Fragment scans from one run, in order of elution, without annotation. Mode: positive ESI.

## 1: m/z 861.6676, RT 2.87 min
52.9276 1
77.8837 1
104.1052 88
104.1445 3
117.0834 15
117.1044 4
155.1025 22
155.1468 1
175.9860 2
184.0710 10
264.2657 5
370.0804 2
377.2726 1
387.2762 4
480.3365 8
488.3343 1
502.5028 1
507.3677 6
518.4952 6
520.4672 4
520.5065 9
561.4929 14
600.5746 5
621.0825 2
626.9066 1
634.4865 2
716.5026 9
716.5359 3
732.5488 4
733.5458 2
819.0181 2
839.6210 11
843.5927 12
844.6186 12
844.7034 1
861.6699 100

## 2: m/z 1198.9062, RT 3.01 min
59.0555 9
104.1070 13
104.1415 1
184.0530 7
184.0731 31
184.1090 2
309.2245 1
496.3444 15
498.3458 3
703.5716 15
703.6644 1
704.5604 2
781.5383 2
902.3588 1
1198.9103 100

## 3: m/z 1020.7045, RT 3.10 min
104.1004 8
141.1782 3
184.0716 16
230.2491 4
230.2815 1
289.2350 2
496.3382 17
496.4305 1
497.3393 6
519.3260 4
524.3759 12
524.4382 1
525.3691 9
525.4263 1
525.4653 1
599.4299 3
749.0318 1
775.5283 1
781.5526 5
1020.7084 100

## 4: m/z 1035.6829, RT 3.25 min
53.9143 2
93.1132 7
114.0625 100
114.1160 4
139.1836 3
186.0426 2
231.9042 3
303.3690 3
318.1795 2
333.9840 6
339.6788 3
369.9969 3
390.9940 5
439.2047 3
443.0734 4
474.4345 14
514.1061 2
534.7624 4
588.5538 3
647.0510 3
679.3524 2
691.7436 4
697.5172 25
858.5551 3
881.1415 3
975.8132 23
997.0515 9

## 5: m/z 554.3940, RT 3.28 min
104.0184 5
104.1061 4
129.1039 20
133.0832 10
184.0728 42
210.1486 2
247.1352 7
252.2665 11
252.2853 6
401.2889 4
465.3368 3
474.1661 2
478.3185 5
496.3423 100
496.4337 3
497.3579 10
501.4668 2
518.5026 7
522.3386 2
536.5059 6

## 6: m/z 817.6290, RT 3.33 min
71.0734 2
104.1097 2
124.9999 2
146.9771 2
184.0730 100
185.0764 16
186.0373 1
186.0771 4
228.0764 3
298.0788 1
542.3174 2
634.5284 1
757.5063 2
758.5364 3
758.5705 3
759.5732 18
760.5785 2
799.5745 2
799.7017 3

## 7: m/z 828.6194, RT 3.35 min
86.0959 10
86.1149 1
87.0986 5
124.9888 1
146.9785 5
184.0732 100
185.0533 1
185.0749 4
198.0856 1
227.1938 2
228.0743 5
350.1907 1
399.2661 1
411.9754 2
468.3046 2
469.3121 2
500.3099 3
519.2474 2
590.3519 3
645.4793 4
666.6401 5
698.5621 2
769.4768 10
770.4481 1
785.4028 1
810.5914 11
810.6833 3
811.6436 2

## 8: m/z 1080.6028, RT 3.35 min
104.1059 21
104.1446 1
125.1260 2
184.0726 2
494.3239 4
496.3403 100
496.4537 1
496.7020 3
497.0656 1
497.3417 8
499.0058 2
503.6566 1
509.9850 1
518.3233 2
545.3384 1
823.5607 2
887.4695 3
887.5261 1
1020.1060 1
1080.6018 13

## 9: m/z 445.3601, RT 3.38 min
89.0594 43
89.1001 2
123.0556 47
123.1100 2
123.1260 2
147.0504 23
175.0775 36
175.1221 1
177.1436 33
177.2057 2
232.1640 21
264.1951 12
264.2473 1
316.1554 20
328.2044 11
339.0837 14
367.0872 7
382.3077 2
386.3165 11
410.1305 6
421.8075 1
428.1325 100
428.2330 2

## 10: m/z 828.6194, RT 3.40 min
61.0836 2
71.0862 3
95.0850 1
104.1060 9
117.0949 2
119.0871 7
146.9790 6
155.1797 2
184.0729 100
185.0693 3
228.0789 8
239.2733 1
407.4451 1
513.2454 1
599.5021 1
645.4885 2
769.4788 7
770.6060 2
810.6023 13
810.6653 4
810.9090 3

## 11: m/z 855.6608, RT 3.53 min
69.0689 5
125.0001 7
184.0252 2
184.0730 100
184.1259 2
185.0750 20
186.0777 7
200.1639 4
296.0782 3
492.3418 4
526.3232 3
637.4424 1
672.5046 3
714.5746 2
742.4087 1
797.5098 2
797.5878 3
808.5791 3
809.5762 3
837.6481 8
839.4862 2
845.6616 3

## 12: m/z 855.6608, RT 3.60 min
56.0494 3
124.9892 3
124.9992 2
184.0740 100
184.8091 2
185.0774 27
185.1298 1
228.0843 5
254.0771 3
558.3293 2
673.4899 3
692.6822 3
714.6606 2
781.3182 2
796.4915 2
797.5258 2
797.5837 2
797.6190 1
837.6146 2
837.6518 3

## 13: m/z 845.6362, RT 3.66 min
124.9964 6
184.0728 100
185.0770 12
254.0706 3
265.1643 8
409.9402 1
546.3497 1
639.5735 3
665.6126 5
786.5623 1
787.4642 3
787.6025 24
788.8628 1

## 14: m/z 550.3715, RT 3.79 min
59.9978 1
86.0931 7
104.1070 18
117.0888 8
131.0681 7
133.9298 1
148.0042 5
148.0567 1
166.0618 18
166.1043 1
166.1273 1
184.0696 21
210.1508 5
239.1493 6
239.1704 2
265.0972 3
266.0959 21
284.1038 33
284.1749 1
287.1037 3
337.7348 1
361.2533 1
378.3726 1
446.0251 1
532.3727 6
550.3695 100

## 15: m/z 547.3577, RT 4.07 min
104.1067 21
105.1080 10
184.0723 100
185.0726 3
283.1024 10
284.0830 7
529.2167 6
529.3408 12
529.4697 3
529.5919 1
547.3501 67

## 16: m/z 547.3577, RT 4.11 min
104.1077 35
104.1385 2
105.1077 15
105.1413 2
166.0647 9
184.0720 70
184.1310 1
185.0723 27
185.1128 2
258.1082 4
404.2352 3
480.3676 1
501.1281 3
501.3836 1
520.0167 2
529.3396 9
547.3578 100

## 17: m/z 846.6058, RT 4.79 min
174.9520 1
184.0749 98
184.1241 7
184.1705 1
185.0830 5
213.7536 2
236.8619 1
243.2251 1
254.0595 5
404.1561 7
405.3399 15
476.4453 1
504.5090 14
504.5778 2
519.8019 2
520.3392 5
550.2504 22
550.3530 2
606.9111 1
619.3868 1
663.4167 5
705.3440 6
710.9938 2
746.4097 12
748.7380 2
772.3195 5
787.4796 18
787.6079 21
788.6174 52
788.7527 3
828.5464 100
829.0422 5
829.6943 3
833.3995 1
846.6078 23

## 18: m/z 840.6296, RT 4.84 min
124.9998 17
184.0742 100
184.1469 3
363.2731 2
452.1139 1
455.3405 15
455.4155 1
554.6091 1
576.5326 1
655.5641 7
661.6003 2
677.6431 5
727.4542 22
782.5668 91
782.7046 1
782.8412 5
783.3082 2
789.3809 5
822.4874 6
822.5360 9
822.6187 41
822.6736 29
840.6345 63

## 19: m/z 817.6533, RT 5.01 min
61.0840 2
86.0957 1
87.0984 2
157.1226 2
184.0731 100
184.1340 1
185.0771 27
186.0764 5
733.5543 2
758.5247 2
758.5618 4
758.6142 4
759.5747 46
760.5907 1
761.2385 1

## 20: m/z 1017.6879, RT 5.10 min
86.1181 1
104.1065 7
125.0307 1
195.9973 1
237.8684 2
309.8241 1
490.2847 4
496.3072 3
496.3395 34
496.4310 2
496.9653 2
497.3322 6
497.3782 1
520.3356 6
522.3280 14
522.3951 2
558.9341 1
569.1752 1
625.4636 1
637.1816 7
637.2590 1
714.7695 1
725.5607 14
756.5536 6
761.5804 6
804.3465 1
858.0654 1
881.7903 1
963.4744 14
963.5804 1
968.7149 16
1001.6245 1
1001.6467 1
1016.0168 2
1017.6835 100

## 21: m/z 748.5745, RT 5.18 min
44.0496 4
86.0966 10
124.9997 3
184.0728 100
185.0776 8
186.0581 1
211.1973 2
359.2561 2
364.2648 6
365.2658 1
385.2735 11
388.2643 1
479.4151 1
607.5016 2
748.5823 59

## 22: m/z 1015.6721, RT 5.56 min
104.1072 6
112.8879 1
184.0760 1
236.2044 1
257.7640 1
415.2975 2
452.6902 1
496.3317 12
496.4075 1
497.2295 2
502.3087 1
510.3481 1
519.3121 6
520.3410 17
520.3870 4
520.9442 1
725.5114 1
748.8318 1
827.4857 4
827.5417 1
914.6660 1
1015.6727 100

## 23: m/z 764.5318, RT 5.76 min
45.0446 9
79.0529 16
81.0700 19
81.0951 3
98.0944 9
184.0730 98
213.1652 8
293.2185 14
313.2738 12
315.7604 6
331.2455 6
340.1804 5
354.2727 21
361.2736 10
361.3230 3
382.0579 8
385.2704 6
387.2734 16
387.2933 14
396.6616 5
436.9749 3
450.2774 3
493.4280 25
493.5089 3
510.3012 4
623.5049 100
623.6755 7
623.8762 7
624.5051 12
625.0969 3
689.5679 30
721.4894 7
728.7358 4
732.6161 3
738.3356 8
764.5337 46

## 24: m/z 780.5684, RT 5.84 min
43.0172 3
44.0488 4
59.0481 3
71.0739 4
72.0809 3
81.0689 4
105.0692 3
119.0867 3
133.1005 5
149.1337 4
179.1047 3
184.0733 93
201.1279 3
203.1791 3
315.2693 4
322.2591 2
361.2750 35
361.9162 2
387.2913 2
389.3060 12
390.3031 4
391.2804 3
392.2668 2
392.2916 3
419.3022 4
420.2873 3
420.3225 8
484.2919 4
494.3670 4
512.3063 2
597.4927 2
639.5187 3
639.5713 20
705.5811 7
721.4778 2
780.5580 100

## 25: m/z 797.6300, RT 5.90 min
86.0953 3
98.9827 2
103.0736 1
104.1062 1
133.0851 2
184.0720 100
295.6900 1
487.2229 3
655.5522 1
738.4722 3
738.5151 1
779.5391 11
780.5533 11
781.1777 1

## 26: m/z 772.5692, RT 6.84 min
85.1001 11
95.0851 4
121.1010 11
131.0857 2
146.0005 3
162.9510 3
184.0741 100
185.0548 5
191.1768 3
199.1483 4
204.1522 3
217.1405 7
223.1500 4
331.2880 10
337.2760 5
344.3185 4
345.2667 5
383.2497 2
385.2246 7
385.2679 4
390.2715 5
414.2710 3
433.2864 3
458.2411 5
587.5110 6
592.5582 3
595.4991 3
609.4143 2
629.5469 5
630.5432 7
631.5054 18
631.5589 41
635.5562 7
655.4760 2
729.4438 3
729.4883 16

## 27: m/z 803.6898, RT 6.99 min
59.0476 2
76.0668 2
104.1039 4
124.9889 2
151.1062 4
184.0705 100
185.0740 20
186.0761 5
226.1645 3
267.9995 1
283.0859 1
299.2181 3
367.2657 1
603.5407 2
723.3951 2
734.5520 2
746.0869 2
785.4768 1
785.6784 2
786.0737 2
803.6893 27

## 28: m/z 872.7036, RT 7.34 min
89.0564 2
133.0823 5
184.0697 7
233.1685 1
343.3083 2
447.2725 3
447.3444 100
447.4400 2
447.8653 2
448.3463 85
448.4329 1
449.2207 4
462.2612 2
496.4286 1
519.8986 2
525.4054 1
547.3371 4
566.3060 4
575.4907 1
575.5134 1
601.5192 2
603.1053 1
678.9152 1
770.5665 5
808.4149 1
826.1046 3
854.5425 5
872.7015 16

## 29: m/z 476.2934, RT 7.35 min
45.0333 29
45.0538 2
89.0574 34
89.0897 2
117.0904 81
117.1550 1
133.0832 100
133.1440 2
151.0958 12
269.1317 7
313.2700 16
318.2300 16
324.2485 14
335.2535 12
433.1987 9
433.2297 40
442.4523 1
458.1420 18
459.2788 12
459.4337 6

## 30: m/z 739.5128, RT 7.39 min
45.0447 12
59.0587 8
73.0656 4
82.0718 4
89.0553 6
94.0728 9
95.0789 11
95.0945 2
151.1417 2
171.1182 5
184.0739 8
184.1200 1
221.1349 1
239.2314 2
291.1985 4
312.6962 1
313.2737 30
314.2548 3
329.2615 1
337.2505 6
556.4436 2
556.5193 2
597.4637 7
598.3974 2
598.4911 31
599.2902 1
599.4098 1
599.5036 100
599.5898 3
623.2106 1
680.4484 6
680.4995 9
723.4438 2
739.5130 43

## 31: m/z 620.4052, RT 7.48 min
52.0112 2
104.1033 100
104.1355 8
109.1000 55
109.1315 6
109.1481 2
121.0630 21
159.0910 47
159.1152 59
159.1614 2
184.0684 96
199.8665 2
263.0831 25
277.2103 9
290.9677 2
307.0205 5
321.2333 18
382.1295 15
499.4489 18
504.3381 10
506.3488 20
519.3242 3
525.6863 1
538.5992 1
561.4329 6
603.2573 13

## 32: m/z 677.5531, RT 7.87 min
62.9616 5
125.0028 6
184.0735 100
184.1327 2
184.8261 1
185.0744 26
186.0777 16
192.0985 3
197.1157 4
313.2763 2
353.2327 4
365.3195 3
393.2990 4
425.3035 3
464.3754 2
487.2688 3
504.3351 2
531.3918 3
537.5142 4
588.6154 5
621.3689 4
677.5481 33

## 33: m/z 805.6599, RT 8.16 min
46.0646 29
184.0344 8
184.0552 26
184.0732 100
184.1854 3
185.0773 10
186.0793 25
186.1423 1
231.1576 5
265.2091 4
441.9027 2
518.3173 6
521.3287 18
615.3457 3
622.5648 3
623.4828 19
670.2710 4
746.4283 5
746.5421 10
747.5773 9
747.6435 2
787.3778 7

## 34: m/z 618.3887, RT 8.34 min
70.0261 6
104.1071 100
104.1436 6
184.0752 84
199.1705 45
202.1269 54
202.1583 7
220.8513 4
240.1177 9
283.2620 69
306.0791 11
327.1756 94
340.1521 65
355.1740 47
384.8330 75
384.8729 11
413.3762 5
521.2740 5
608.5031 4
618.3961 14

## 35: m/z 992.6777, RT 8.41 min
87.0443 11
87.0807 1
104.1092 4
214.9540 1
478.8213 1
494.8443 1
496.3404 14
497.0672 2
497.3396 12
534.2959 2
542.2595 4
542.3193 8
543.2242 1
543.3268 17
559.2977 8
599.4318 2
810.5952 7
810.6558 1
810.7237 1
834.6424 1
933.4276 5
974.5599 3
992.6719 100

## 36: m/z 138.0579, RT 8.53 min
51.0221 15
67.0528 16
78.0328 100
79.0349 5
92.0462 10
93.0547 11
93.0719 2
94.0642 66
94.1099 3
95.0643 14
96.0433 4
106.0275 6

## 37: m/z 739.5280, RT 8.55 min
98.0980 88
98.1204 10
136.1501 3
154.0130 3
188.1513 57
202.8813 5
208.0663 3
240.1297 49
464.3732 14
516.1395 3
516.2913 41
557.0558 27
597.4924 42
597.5403 6
597.5845 3
598.4915 100
598.5805 9
607.2781 3
643.0908 21
677.4319 13
680.4134 62
680.5074 10
680.5285 10
681.2806 28
686.5005 10
686.5321 7
724.5659 4
725.5490 19

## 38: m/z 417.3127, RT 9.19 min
59.0622 39
71.0853 100
111.0424 29
113.9684 7
149.0116 59
155.0087 99
155.0665 8
155.1663 7
184.0713 51
184.1287 4
193.1969 82
193.2396 7
215.1374 24
234.1053 27
245.2119 36
245.2291 33
249.8532 3
263.2338 49
267.1084 6
279.1172 70
279.1778 6
286.0764 21
337.3282 45
338.2638 3
364.1637 3
386.9756 5
388.1458 28

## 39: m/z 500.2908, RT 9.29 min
72.0212 2
104.1088 48
105.1098 27
146.8708 2
173.1187 72
173.1777 4
184.0724 21
186.0762 20
233.1739 23
269.1222 2
285.1812 57
285.2542 2
338.8593 7
439.2217 16
439.2552 3
457.2317 100
457.9326 21
481.3238 12
482.0847 6

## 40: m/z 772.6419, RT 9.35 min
133.0740 3
135.1144 3
166.0601 2
182.0218 1
184.0739 100
185.0781 5
271.2437 2
390.3010 2
613.4775 2
631.6088 3
713.5082 3
754.4745 2
755.4645 1
755.5499 1
755.6420 5
772.6394 21

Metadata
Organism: Homo sapiens
Instrument: 6545 Q-TOF LC/MS
Gradient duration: 120 min
Dose: 10 uL injection
Project: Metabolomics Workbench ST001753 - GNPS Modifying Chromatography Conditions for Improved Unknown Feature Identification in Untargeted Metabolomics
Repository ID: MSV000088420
